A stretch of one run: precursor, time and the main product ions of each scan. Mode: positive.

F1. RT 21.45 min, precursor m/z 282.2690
peak 142.1093 I=1
peak 151.1886 I=2
peak 152.1555 I=1
peak 165.1701 I=1
peak 166.1636 I=2
peak 167.1653 I=1
peak 171.1380 I=2
peak 172.1381 I=1
peak 198.1519 I=1
peak 212.1958 I=2
peak 223.2359 I=2
peak 226.2150 I=1
peak 245.2296 I=4
peak 246.2643 I=8
peak 247.2522 I=39
peak 264.2945 I=18
peak 265.2625 I=100
peak 266.1593 I=1

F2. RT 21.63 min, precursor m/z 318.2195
peak 121.1146 I=1
peak 206.1586 I=1
peak 263.9180 I=1
peak 312.0816 I=1
peak 318.2154 I=100

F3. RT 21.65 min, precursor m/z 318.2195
peak 98.9805 I=9
peak 111.1494 I=8
peak 122.9852 I=12
peak 154.0835 I=14
peak 163.1414 I=10
peak 194.0179 I=10
peak 208.8108 I=13
peak 255.0662 I=12
peak 258.2312 I=8
peak 261.1168 I=9
peak 263.0165 I=13
peak 266.2505 I=9
peak 272.2652 I=10
peak 276.8500 I=20
peak 282.2982 I=7
peak 290.3073 I=9
peak 300.3004 I=57
peak 301.1387 I=100

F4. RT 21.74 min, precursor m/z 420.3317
peak 171.0632 I=39
peak 266.2605 I=32
peak 267.3080 I=2
peak 403.3233 I=100
peak 420.3362 I=16

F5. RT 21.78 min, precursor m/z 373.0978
peak 121.8634 I=4
peak 128.8763 I=3
peak 209.1578 I=3
peak 267.0005 I=6
peak 268.9966 I=26
peak 283.2633 I=100
peak 284.2673 I=26
peak 285.0086 I=12
peak 286.0102 I=10
peak 287.0067 I=59
peak 293.1037 I=4
peak 349.4295 I=3
peak 357.0677 I=59

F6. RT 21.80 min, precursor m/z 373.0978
peak 259.1574 I=1
peak 283.2502 I=13
peak 284.2178 I=4
peak 355.3599 I=3
peak 356.1949 I=3
peak 357.1169 I=100
peak 358.0264 I=1

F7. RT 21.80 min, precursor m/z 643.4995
peak 98.0959 I=2
peak 140.1066 I=5
peak 167.9786 I=2
peak 238.9874 I=2
peak 377.2534 I=25
peak 378.2598 I=4
peak 402.2635 I=4
peak 404.2764 I=2
peak 421.2140 I=2
peak 445.3159 I=100
peak 458.3253 I=2
peak 475.3159 I=5
peak 489.3786 I=32
peak 501.3790 I=7
peak 514.3832 I=5
peak 531.3761 I=50
peak 557.4396 I=26
peak 643.5016 I=50

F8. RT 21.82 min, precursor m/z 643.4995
peak 378.3726 I=3
peak 445.3050 I=12
peak 475.3658 I=4
peak 482.3299 I=2
peak 489.5439 I=2
peak 490.5404 I=2
peak 501.5400 I=2
peak 529.2701 I=2
peak 531.4264 I=100
peak 532.4620 I=1
peak 557.5114 I=14
peak 582.4169 I=2
peak 583.4247 I=4
peak 584.4749 I=2
peak 587.5818 I=1
peak 613.5172 I=3
peak 625.5624 I=1

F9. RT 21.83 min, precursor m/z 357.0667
peak 112.0123 I=1
peak 122.0013 I=1
peak 128.9545 I=2
peak 202.7582 I=1
peak 246.1894 I=1
peak 260.0537 I=1
peak 266.9983 I=4
peak 268.9959 I=13
peak 285.0107 I=7
peak 286.0107 I=3
peak 287.0064 I=25
peak 296.2954 I=4
peak 297.0186 I=1
peak 297.1413 I=1
peak 313.1349 I=1
peak 341.0320 I=1
peak 357.0676 I=100

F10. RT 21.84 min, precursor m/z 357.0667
peak 265.1794 I=7
peak 267.2848 I=16
peak 268.9634 I=100
peak 270.1208 I=9
peak 271.1766 I=21
peak 272.1004 I=12
peak 283.2317 I=7
peak 285.2103 I=14
peak 287.1512 I=23
peak 296.3381 I=34
peak 312.3031 I=23
peak 325.2267 I=9
peak 329.3962 I=8
peak 339.3820 I=46
peak 340.3712 I=22
peak 341.1251 I=7
peak 342.1590 I=7
peak 348.7191 I=19

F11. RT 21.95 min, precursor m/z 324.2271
peak 84.1147 I=6
peak 97.0257 I=11
peak 113.0286 I=6
peak 170.1993 I=6
peak 198.2098 I=13
peak 212.1867 I=16
peak 226.2601 I=21
peak 236.2025 I=8
peak 264.2995 I=6
peak 265.2010 I=8
peak 268.2509 I=29
peak 279.3468 I=9
peak 282.2884 I=26
peak 288.2102 I=12
peak 296.3629 I=15
peak 306.2686 I=100
peak 307.2755 I=53
peak 314.7119 I=6

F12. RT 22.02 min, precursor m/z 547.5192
peak 245.2011 I=5
peak 251.3077 I=1
peak 263.1833 I=12
peak 268.2661 I=32
peak 280.2383 I=100
peak 443.3662 I=3
peak 461.3524 I=2
peak 487.3685 I=1
peak 529.4265 I=2
peak 530.5471 I=4

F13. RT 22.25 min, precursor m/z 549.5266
peak 246.1148 I=4
peak 264.2147 I=11
peak 265.3104 I=6
peak 268.2400 I=15
peak 269.2247 I=27
peak 270.2118 I=17
peak 280.1997 I=36
peak 281.2152 I=100
peak 282.2002 I=61
peak 444.3308 I=5
peak 462.3976 I=4
peak 464.2711 I=5
peak 486.4050 I=5
peak 487.3460 I=3
peak 489.4751 I=4
peak 494.0010 I=4
peak 531.3395 I=22
peak 532.3196 I=8

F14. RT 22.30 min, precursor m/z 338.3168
peak 171.9963 I=21
peak 212.0672 I=34
peak 222.2643 I=11
peak 240.0993 I=23
peak 242.0518 I=17
peak 253.9344 I=28
peak 264.2217 I=32
peak 277.2356 I=14
peak 278.0853 I=20
peak 280.2581 I=24
peak 282.2630 I=16
peak 293.2495 I=10
peak 296.2750 I=32
peak 303.2076 I=28
peak 308.2074 I=17
peak 310.2283 I=29
peak 320.2725 I=100
peak 321.3461 I=81

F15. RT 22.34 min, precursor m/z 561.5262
peak 246.1247 I=11
peak 263.2758 I=8
peak 264.2318 I=17
peak 280.2471 I=73
peak 281.2084 I=100
peak 282.2761 I=54
peak 390.3737 I=4
peak 443.3039 I=11
peak 461.4325 I=15
peak 477.2056 I=4
peak 485.5247 I=7
peak 502.3339 I=7
peak 503.2643 I=12
peak 525.6204 I=5
peak 529.3195 I=7
peak 543.4857 I=41
peak 544.4980 I=35
peak 545.4113 I=7

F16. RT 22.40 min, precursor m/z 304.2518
peak 108.8516 I=3
peak 114.9053 I=4
peak 128.1633 I=4
peak 173.0968 I=4
peak 174.0992 I=6
peak 201.1275 I=51
peak 202.1308 I=100
peak 209.0274 I=4
peak 220.1422 I=6
peak 287.2375 I=9

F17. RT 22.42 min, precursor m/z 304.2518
peak 149.0299 I=2
peak 163.1628 I=2
peak 177.1736 I=2
peak 187.2106 I=2
peak 189.1237 I=4
peak 191.2025 I=2
peak 201.1240 I=3
peak 202.1199 I=6
peak 206.2310 I=1
peak 217.2065 I=1
peak 220.2411 I=3
peak 234.2422 I=2
peak 245.2837 I=2
peak 259.2673 I=3
peak 269.2697 I=17
peak 286.2909 I=9
peak 287.2898 I=100

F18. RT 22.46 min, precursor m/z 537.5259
peak 233.2102 I=1
peak 234.1755 I=2
peak 251.2698 I=2
peak 252.2139 I=2
peak 253.1920 I=3
peak 268.2139 I=57
peak 269.2184 I=100
peak 270.1994 I=53
peak 281.0425 I=2
peak 282.0751 I=2
peak 299.3338 I=1
peak 452.1339 I=2
peak 477.3479 I=4
peak 504.1372 I=5
peak 505.1313 I=2
peak 519.5491 I=11
peak 520.2316 I=13
peak 521.2766 I=4

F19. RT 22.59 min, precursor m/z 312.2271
peak 95.0509 I=7
peak 137.0156 I=5
peak 158.1711 I=8
peak 182.8858 I=12
peak 186.0939 I=9
peak 201.1350 I=7
peak 212.2052 I=6
peak 226.9361 I=9
peak 239.2398 I=7
peak 252.1391 I=10
peak 253.1765 I=6
peak 267.2805 I=8
peak 270.1691 I=26
peak 276.2498 I=28
peak 277.2989 I=12
peak 284.3168 I=6
peak 294.2614 I=100
peak 295.1799 I=34

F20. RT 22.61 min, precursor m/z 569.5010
peak 287.3485 I=15
peak 435.0103 I=18
peak 437.3090 I=19
peak 465.3535 I=44
peak 474.5603 I=21
peak 480.4391 I=16
peak 483.4023 I=100
peak 485.3691 I=15
peak 506.4990 I=14
peak 509.3892 I=15
peak 523.3983 I=16
peak 524.4832 I=22
peak 527.0080 I=19
peak 534.6086 I=17
peak 551.4675 I=59
peak 552.4481 I=91
peak 553.5708 I=41
peak 560.9088 I=37

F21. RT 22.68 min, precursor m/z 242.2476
peak 124.0599 I=4
peak 140.1852 I=13
peak 143.0912 I=5
peak 146.0971 I=7
peak 154.1307 I=8
peak 167.1938 I=8
peak 168.1623 I=6
peak 182.1895 I=6
peak 183.2358 I=11
peak 185.1447 I=13
peak 186.1000 I=10
peak 191.1279 I=10
peak 196.1504 I=13
peak 201.2045 I=14
peak 207.1420 I=4
peak 214.2422 I=12
peak 224.1824 I=100
peak 225.2826 I=72

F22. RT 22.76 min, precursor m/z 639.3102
peak 337.0239 I=3
peak 338.0266 I=3
peak 339.0288 I=2
peak 393.0866 I=4
peak 394.0894 I=8
peak 395.0912 I=6
peak 470.1212 I=2
peak 471.1241 I=3
peak 525.1831 I=2
peak 526.1838 I=14
peak 527.1865 I=29
peak 581.2280 I=1
peak 582.2457 I=21
peak 583.2486 I=100
peak 639.3116 I=15

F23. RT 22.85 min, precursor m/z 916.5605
peak 245.2267 I=2
peak 263.2370 I=1
peak 337.0237 I=3
peak 393.0866 I=8
peak 469.1165 I=2
peak 525.1808 I=26
peak 581.2429 I=100
peak 637.3059 I=27

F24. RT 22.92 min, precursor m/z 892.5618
peak 256.2636 I=13
peak 337.0236 I=2
peak 393.0865 I=7
peak 469.1152 I=2
peak 525.1802 I=23
peak 581.2428 I=100
peak 637.3058 I=32

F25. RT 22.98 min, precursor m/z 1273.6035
peak 337.0671 I=1
peak 469.1857 I=2
peak 525.1891 I=16
peak 581.2568 I=40
peak 637.3139 I=100
peak 638.1711 I=2

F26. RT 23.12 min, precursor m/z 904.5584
peak 233.2259 I=1
peak 268.2634 I=3
peak 337.0243 I=2
peak 393.0862 I=6
peak 469.1156 I=1
peak 525.1793 I=21
peak 581.2422 I=100
peak 637.3049 I=29
peak 844.2700 I=1

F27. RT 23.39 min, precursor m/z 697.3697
peak 327.3853 I=3
peak 425.3445 I=3
peak 442.2211 I=6
peak 531.6179 I=4
peak 577.6688 I=12
peak 587.4627 I=3
peak 599.5618 I=61
peak 612.2448 I=7
peak 615.8797 I=5
peak 621.6451 I=5
peak 633.5106 I=3
peak 634.3456 I=4
peak 637.4221 I=100
peak 638.3441 I=9
peak 639.2778 I=6
peak 654.5134 I=5
peak 679.6536 I=8
peak 680.4797 I=16

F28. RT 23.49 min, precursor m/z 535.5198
peak 245.1954 I=3
peak 256.2214 I=14
peak 263.2036 I=6
peak 278.2362 I=12
peak 279.1712 I=34
peak 280.1894 I=100
peak 281.1250 I=2
peak 433.3703 I=1
peak 475.4030 I=3
peak 489.2926 I=2
peak 490.4256 I=3
peak 503.1577 I=6
peak 517.4805 I=9
peak 519.0720 I=14
peak 526.9222 I=1

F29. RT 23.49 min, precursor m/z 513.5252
peak 181.9759 I=2
peak 184.1716 I=2
peak 187.7759 I=2
peak 256.2634 I=54
peak 257.2669 I=100
peak 258.2698 I=52
peak 290.3624 I=2
peak 302.7605 I=2
peak 389.0047 I=2
peak 402.8578 I=2
peak 467.6707 I=2
peak 472.4440 I=2

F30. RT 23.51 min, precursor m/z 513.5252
peak 256.2214 I=48
peak 257.2151 I=100
peak 258.2003 I=51
peak 495.4997 I=1

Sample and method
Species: Homo sapiens
Acquired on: LTQ Orbitrap Velos
Material: Calu-3 2B4 cells
Treatment: MERS-CoV expressing RFP infection
Method: lipidomics, positive mode
Time: 7 hours
Title: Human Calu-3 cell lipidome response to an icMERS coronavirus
